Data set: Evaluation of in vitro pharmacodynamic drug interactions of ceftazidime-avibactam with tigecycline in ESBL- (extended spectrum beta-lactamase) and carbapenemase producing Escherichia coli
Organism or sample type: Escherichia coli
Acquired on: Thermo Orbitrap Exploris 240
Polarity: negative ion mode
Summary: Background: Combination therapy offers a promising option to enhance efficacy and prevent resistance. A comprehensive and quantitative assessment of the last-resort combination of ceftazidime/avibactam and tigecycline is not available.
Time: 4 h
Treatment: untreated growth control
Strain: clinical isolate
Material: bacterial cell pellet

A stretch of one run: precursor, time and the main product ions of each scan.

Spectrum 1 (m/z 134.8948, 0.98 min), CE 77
# M/Z;Int.
58.987;2
85.082;1
99.926;14
101.084;1
123.061;1
134.895;100

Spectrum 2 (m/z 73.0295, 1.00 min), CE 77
# M/Z;Int.
72.994;1
73.030;100

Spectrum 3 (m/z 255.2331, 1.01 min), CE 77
# M/Z;Int.
59.036;1
255.233;100

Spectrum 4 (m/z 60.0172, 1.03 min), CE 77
# M/Z;Int.
60.017;100

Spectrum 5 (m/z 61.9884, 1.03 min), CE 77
# M/Z;Int.
45.994;8
57.911;1
61.988;100

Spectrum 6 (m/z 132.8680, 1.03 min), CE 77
# M/Z;Int.
54.404;5
65.405;4
70.378;5
94.477;5
96.623;6
99.905;5
132.868;100

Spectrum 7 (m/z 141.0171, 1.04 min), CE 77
# M/Z;Int.
59.014;100

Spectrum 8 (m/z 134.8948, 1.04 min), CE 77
# M/Z;Int.
99.926;12
130.709;1
134.895;100

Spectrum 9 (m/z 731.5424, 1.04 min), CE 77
# M/Z;Int.
78.959;46
140.012;12
196.038;5
253.218;28
255.233;38
256.236;29
267.234;27
268.236;9
269.246;8
281.247;16
282.252;13
283.261;4
295.264;100
296.267;96

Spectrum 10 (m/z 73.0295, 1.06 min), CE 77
# M/Z;Int.
73.030;100

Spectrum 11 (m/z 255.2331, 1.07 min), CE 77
# M/Z;Int.
107.115;1
255.233;100

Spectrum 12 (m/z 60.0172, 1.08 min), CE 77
# M/Z;Int.
60.017;100

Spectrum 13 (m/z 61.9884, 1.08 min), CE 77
# M/Z;Int.
45.994;7
61.988;100

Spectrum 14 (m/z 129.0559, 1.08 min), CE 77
# M/Z;Int.
93.687;47
129.056;100

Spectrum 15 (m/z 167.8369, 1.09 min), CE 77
# M/Z;Int.
58.722;10
59.276;10
69.049;9
74.613;9
76.237;8
91.256;7
132.868;100
167.837;13

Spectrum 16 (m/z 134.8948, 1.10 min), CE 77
# M/Z;Int.
81.024;1
99.926;11
134.895;100

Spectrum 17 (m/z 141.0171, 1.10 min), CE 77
# M/Z;Int.
52.781;2
59.014;100

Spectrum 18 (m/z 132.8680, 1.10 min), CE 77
# M/Z;Int.
52.862;4
57.565;6
103.256;6
132.868;100

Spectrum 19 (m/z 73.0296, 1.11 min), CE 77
# M/Z;Int.
73.030;100

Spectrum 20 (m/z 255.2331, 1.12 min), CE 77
# M/Z;Int.
117.820;1
255.233;100

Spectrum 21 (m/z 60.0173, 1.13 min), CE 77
# M/Z;Int.
60.017;100

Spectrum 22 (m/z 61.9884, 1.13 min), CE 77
# M/Z;Int.
45.994;6
61.988;100

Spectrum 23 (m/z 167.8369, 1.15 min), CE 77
# M/Z;Int.
62.350;4
65.020;4
71.659;4
93.758;4
132.868;100
139.644;4
167.838;10

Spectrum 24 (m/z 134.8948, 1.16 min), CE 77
# M/Z;Int.
44.013;1
99.926;13
122.097;1
127.920;1
134.895;100

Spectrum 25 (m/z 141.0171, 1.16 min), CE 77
# M/Z;Int.
59.014;100

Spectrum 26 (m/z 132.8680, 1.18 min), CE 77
# M/Z;Int.
90.879;5
101.106;4
123.135;5
132.868;100

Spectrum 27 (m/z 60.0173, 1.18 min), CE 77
# M/Z;Int.
59.985;1
60.017;100

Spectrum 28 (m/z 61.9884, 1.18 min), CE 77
# M/Z;Int.
45.994;7
61.988;100

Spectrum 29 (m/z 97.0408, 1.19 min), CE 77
# M/Z;Int.
44.740;48
97.041;100

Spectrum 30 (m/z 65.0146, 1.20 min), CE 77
# M/Z;Int.
64.007;3
65.015;100

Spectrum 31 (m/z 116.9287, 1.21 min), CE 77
# M/Z;Int.
90.010;4
99.926;41
116.929;100

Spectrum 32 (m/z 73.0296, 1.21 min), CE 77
# M/Z;Int.
73.030;100

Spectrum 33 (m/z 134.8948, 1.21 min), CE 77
# M/Z;Int.
41.449;2
46.739;2
48.375;2
56.332;2
79.794;1
99.926;16
123.621;2
134.895;100

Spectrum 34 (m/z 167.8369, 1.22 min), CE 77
# M/Z;Int.
44.781;5
53.050;5
132.868;100
167.838;8

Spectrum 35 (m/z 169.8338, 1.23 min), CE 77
# M/Z;Int.
51.898;5
132.869;25
134.866;100
169.835;20

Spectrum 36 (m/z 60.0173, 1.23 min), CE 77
# M/Z;Int.
59.986;1
60.017;100

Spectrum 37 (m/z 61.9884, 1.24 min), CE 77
# M/Z;Int.
45.994;6
61.988;100

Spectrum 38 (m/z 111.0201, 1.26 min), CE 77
# M/Z;Int.
41.999;100
111.020;64

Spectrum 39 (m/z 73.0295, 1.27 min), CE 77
# M/Z;Int.
72.993;2
73.030;100

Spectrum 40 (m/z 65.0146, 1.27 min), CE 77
# M/Z;Int.
64.007;4
65.015;100

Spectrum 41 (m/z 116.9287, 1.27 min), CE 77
# M/Z;Int.
73.029;1
90.010;3
90.018;1
99.926;36
116.929;100

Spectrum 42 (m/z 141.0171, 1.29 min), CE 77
# M/Z;Int.
59.014;100
99.057;3
141.021;3

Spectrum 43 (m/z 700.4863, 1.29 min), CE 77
# M/Z;Int.
78.959;37
140.012;5
152.996;13
196.039;4
239.200;3
253.183;4
253.217;100
254.222;4
255.233;24
267.233;79
277.885;3
281.249;56
282.252;7
559.691;3

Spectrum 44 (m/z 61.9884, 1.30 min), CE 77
# M/Z;Int.
45.994;8
61.988;100

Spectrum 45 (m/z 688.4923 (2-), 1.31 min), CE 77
# M/Z;Int.
196.038;3
227.202;4
241.217;3
253.217;100
255.233;37
267.233;9
281.249;8
452.277;3
688.492;4

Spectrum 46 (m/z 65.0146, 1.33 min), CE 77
# M/Z;Int.
64.007;2
65.015;100

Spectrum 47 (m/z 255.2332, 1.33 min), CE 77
# M/Z;Int.
254.906;1
255.163;1
255.233;100

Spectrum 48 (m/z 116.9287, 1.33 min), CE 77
# M/Z;Int.
90.010;2
99.926;33
116.929;100

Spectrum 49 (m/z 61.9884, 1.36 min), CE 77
# M/Z;Int.
45.994;7
61.988;100

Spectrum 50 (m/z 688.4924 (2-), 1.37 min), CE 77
# M/Z;Int.
196.038;3
227.202;4
241.218;3
253.217;100
255.233;38
267.233;8
281.249;8
452.280;2
688.494;3

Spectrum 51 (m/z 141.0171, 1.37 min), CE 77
# M/Z;Int.
59.014;100
114.010;4
141.021;3

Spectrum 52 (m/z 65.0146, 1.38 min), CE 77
# M/Z;Int.
64.007;3
65.015;100

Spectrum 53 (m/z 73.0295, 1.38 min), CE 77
# M/Z;Int.
72.993;3
73.030;100

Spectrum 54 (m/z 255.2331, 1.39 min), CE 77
# M/Z;Int.
224.142;1
255.233;100

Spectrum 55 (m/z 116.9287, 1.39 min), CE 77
# M/Z;Int.
65.014;1
90.010;6
99.926;38
116.929;100

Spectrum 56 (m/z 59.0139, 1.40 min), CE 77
# M/Z;Int.
59.014;100

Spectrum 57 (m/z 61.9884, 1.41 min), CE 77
# M/Z;Int.
45.994;7
61.988;100

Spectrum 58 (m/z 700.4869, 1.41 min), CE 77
# M/Z;Int.
78.959;40
96.969;3
136.176;2
140.012;4
152.996;19
253.217;100
254.221;4
255.233;35
267.233;77
281.249;72
282.252;7
437.808;2
549.941;3

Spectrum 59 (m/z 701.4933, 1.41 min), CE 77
# M/Z;Int.
78.959;52
96.970;4
152.996;31
209.027;3
253.217;44
254.221;24
255.233;100
255.267;5
256.237;11
267.233;82
268.237;14
281.208;3
281.249;96
282.252;24

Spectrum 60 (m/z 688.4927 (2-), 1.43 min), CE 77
# M/Z;Int.
196.038;3
227.201;4
241.217;3
253.217;100
255.233;41
267.233;9
281.248;8
452.277;2
688.494;2

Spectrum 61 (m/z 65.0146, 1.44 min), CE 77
# M/Z;Int.
64.007;4
65.015;100

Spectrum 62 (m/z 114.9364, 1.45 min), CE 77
# M/Z;Int.
41.999;6
68.002;7
73.041;22
97.932;14
114.936;100

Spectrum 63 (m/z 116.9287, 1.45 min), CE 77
# M/Z;Int.
65.015;1
90.010;6
99.926;34
116.928;100

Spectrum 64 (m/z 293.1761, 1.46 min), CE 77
# M/Z;Int.
71.014;6
148.054;2
192.116;5
220.147;47
221.155;100
236.106;73
274.881;3
293.179;3

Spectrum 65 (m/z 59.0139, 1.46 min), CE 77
# M/Z;Int.
43.740;31
59.014;100

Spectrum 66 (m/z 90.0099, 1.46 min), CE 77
# M/Z;Int.
65.190;2
90.010;100

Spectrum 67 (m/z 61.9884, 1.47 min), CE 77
# M/Z;Int.
45.994;7
61.988;100

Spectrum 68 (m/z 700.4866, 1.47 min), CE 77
# M/Z;Int.
78.959;40
128.093;2
138.910;2
140.012;4
152.996;18
196.038;3
253.183;3
253.217;100
253.251;3
254.221;4
255.233;34
267.233;70
281.249;71
282.254;8

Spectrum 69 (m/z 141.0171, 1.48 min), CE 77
# M/Z;Int.
43.913;2
59.014;100
114.010;5
141.020;5

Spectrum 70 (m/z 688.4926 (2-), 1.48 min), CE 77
# M/Z;Int.
196.038;3
227.202;4
241.217;3
253.217;100
255.233;39
267.233;9
281.249;8
452.279;3
688.490;3

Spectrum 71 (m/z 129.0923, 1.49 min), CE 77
# M/Z;Int.
129.035;1
129.045;2
129.056;5
129.092;100

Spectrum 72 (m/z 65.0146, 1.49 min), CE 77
# M/Z;Int.
64.007;2
65.015;100

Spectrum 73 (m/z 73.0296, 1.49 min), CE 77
# M/Z;Int.
72.993;3
73.030;100

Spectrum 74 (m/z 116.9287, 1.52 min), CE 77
# M/Z;Int.
65.015;1
90.010;14
99.926;37
116.929;100

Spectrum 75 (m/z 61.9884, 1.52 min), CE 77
# M/Z;Int.
45.994;6
61.988;100

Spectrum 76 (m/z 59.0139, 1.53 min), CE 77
# M/Z;Int.
59.014;100

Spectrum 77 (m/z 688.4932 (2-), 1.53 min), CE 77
# M/Z;Int.
196.038;3
227.202;4
241.217;3
253.217;100
255.233;42
267.233;9
281.248;9
452.279;2
688.497;2

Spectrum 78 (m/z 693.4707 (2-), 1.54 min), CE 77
# M/Z;Int.
152.996;10
171.006;3
227.202;100
241.217;7
255.233;45
391.227;2
483.273;3
693.471;16

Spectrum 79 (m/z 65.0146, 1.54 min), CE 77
# M/Z;Int.
64.007;3
65.015;100

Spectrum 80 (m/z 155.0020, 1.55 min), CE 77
# M/Z;Int.
154.948;87
155.037;100
155.109;26
155.145;24

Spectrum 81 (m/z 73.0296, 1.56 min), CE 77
# M/Z;Int.
44.998;1
73.030;100

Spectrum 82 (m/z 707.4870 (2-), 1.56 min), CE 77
# M/Z;Int.
152.996;10
171.007;3
227.202;5
241.217;100
253.217;4
254.221;3
255.233;47
267.232;3
269.247;2
281.249;3
465.261;2
483.274;3
707.486;19

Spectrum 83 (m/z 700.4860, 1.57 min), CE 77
# M/Z;Int.
78.959;45
96.970;5
117.850;3
140.012;3
152.996;24
253.218;100
254.223;4
255.234;35
267.233;66
281.249;80
282.252;15
394.479;3

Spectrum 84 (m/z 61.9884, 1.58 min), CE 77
# M/Z;Int.
45.994;8
61.988;100

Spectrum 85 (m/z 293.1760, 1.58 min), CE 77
# M/Z;Int.
71.014;5
96.960;4
148.053;2
192.116;7
193.159;3
218.094;2
220.147;51
221.155;100
236.106;61
293.179;6

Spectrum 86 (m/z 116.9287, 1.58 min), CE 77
# M/Z;Int.
73.030;1
90.010;9
99.926;47
116.927;100

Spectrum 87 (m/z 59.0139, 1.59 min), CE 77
# M/Z;Int.
59.014;100

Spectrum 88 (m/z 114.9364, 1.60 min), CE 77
# M/Z;Int.
47.069;1
73.041;1
114.937;100

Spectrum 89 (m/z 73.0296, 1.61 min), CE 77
# M/Z;Int.
73.030;100

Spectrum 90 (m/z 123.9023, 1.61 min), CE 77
# M/Z;Int.
41.015;5
82.030;2
82.041;6
123.902;100

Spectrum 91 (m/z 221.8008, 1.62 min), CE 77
# M/Z;Int.
123.902;100
221.801;12
